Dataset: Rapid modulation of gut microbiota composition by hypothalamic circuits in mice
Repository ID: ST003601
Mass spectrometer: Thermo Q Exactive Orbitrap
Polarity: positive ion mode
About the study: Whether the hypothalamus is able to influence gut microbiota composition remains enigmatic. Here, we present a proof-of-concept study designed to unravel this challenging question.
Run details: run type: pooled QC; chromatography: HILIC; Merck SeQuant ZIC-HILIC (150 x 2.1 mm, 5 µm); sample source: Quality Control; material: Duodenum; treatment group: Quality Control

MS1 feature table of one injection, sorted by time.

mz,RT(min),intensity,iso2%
264.053,3.06,1.1e5,-
198.076,3.06,9.1e4,-
85.061,3.06,4.2e4,-
137.046,3.11,1.7e6,-
83.062,3.11,8.7e5,-
102.091,3.11,7.9e5,-
318.315,3.11,4.6e5,-
208.154,3.11,1.2e5,-
76.074,3.16,1.5e6,-
276.268,3.16,1.2e6,-
114.127,3.16,9.1e4,-
97.076,3.16,5.7e4,-
520.275,3.16,5.5e4,-
514.283,3.22,1.5e6,-
375.187,3.22,9.3e5,-
496.308,3.22,6.3e5,-
288.155,3.22,1.5e5,-
180.088,3.22,8.8e4,-
212.139,3.22,8.6e4,-
81.064,3.22,5.2e4,-
192.032,3.22,4.3e4,-
496.272,3.27,1.3e6,-
240.069,3.27,2.5e5,-
416.227,3.27,2.1e5,-
103.063,3.33,6.7e5,-
574.315,3.33,5.6e5,-
298.346,3.33,4.3e5,-
304.150,3.33,2.7e5,-
527.368,3.33,1.4e5,-
252.159,3.33,1.2e5,-
80.037,3.33,5.9e4,-
348.326,3.33,5.7e4,-
145.108,3.33,5.1e4,-
213.123,3.33,3.9e4,-
144.982,3.38,1.7e6,-
72.081,3.38,5.3e5,-
166.065,3.38,4.9e5,-
61.053,3.38,4.4e5,-
560.336,3.38,4.3e5,-
529.294,3.38,3.6e5,-
102.069,3.38,2.8e5,-
152.070,3.38,2.0e5,-
396.310,3.38,1.7e5,-
384.310,3.38,1.5e5,-
201.087,3.38,1.1e5,-
766.537,3.38,6.1e4,-
142.086,3.38,5.0e4,-
500.357,3.38,4.5e4,-
170.117,3.43,1.8e6,-
515.314,3.43,1.5e6,-
320.127,3.43,9.3e5,-
224.083,3.43,8.0e5,-
210.149,3.43,3.0e5,-
714.506,3.43,2.9e5,-
498.290,3.43,2.7e5,-
480.278,3.43,2.3e5,-
742.537,3.43,2.0e5,-
698.353,3.43,1.6e5,-
113.071,3.43,1.5e5,-
397.244,3.43,1.5e5,-
401.203,3.43,1.4e5,-
428.352,3.43,1.3e5,-
256.299,3.43,1.2e5,-
280.190,3.43,5.7e4,-
162.112,3.43,4.0e4,-
368.352,3.49,1.2e6,-
240.036,3.49,9.4e5,-
190.071,3.49,7.4e5,-
486.233,3.49,6.5e5,-
283.103,3.49,5.3e5,-
370.368,3.49,5.1e5,-
357.213,3.49,3.5e5,-
176.037,3.49,2.2e5,-
227.102,3.49,1.3e5,-
208.064,3.49,1.2e5,-
242.031,3.49,8.3e4,-
321.165,3.49,6.3e4,-
105.070,3.49,3.7e4,-
366.336,3.54,1.9e6,-
272.124,3.54,4.9e5,-
232.181,3.54,4.7e5,-
320.294,3.54,4.1e5,-
104.053,3.54,3.9e5,-
240.159,3.54,3.1e5,-
340.321,3.54,2.9e5,-
148.060,3.54,2.3e5,-
364.320,3.54,1.7e5,-
134.027,3.54,1.4e5,-
716.520,3.54,1.4e5,-
207.185,3.54,1.2e5,-
244.129,3.54,1.1e5,-
373.208,3.54,1.0e5,-
447.227,3.54,9.9e4,-
471.306,3.54,7.6e4,-
700.335,3.54,6.2e4,-
463.251,3.54,6.1e4,-
357.176,3.54,5.8e4,-
156.138,3.54,3.4e4,-
90.055,3.60,1.7e6,-
353.083,3.60,1.6e6,8
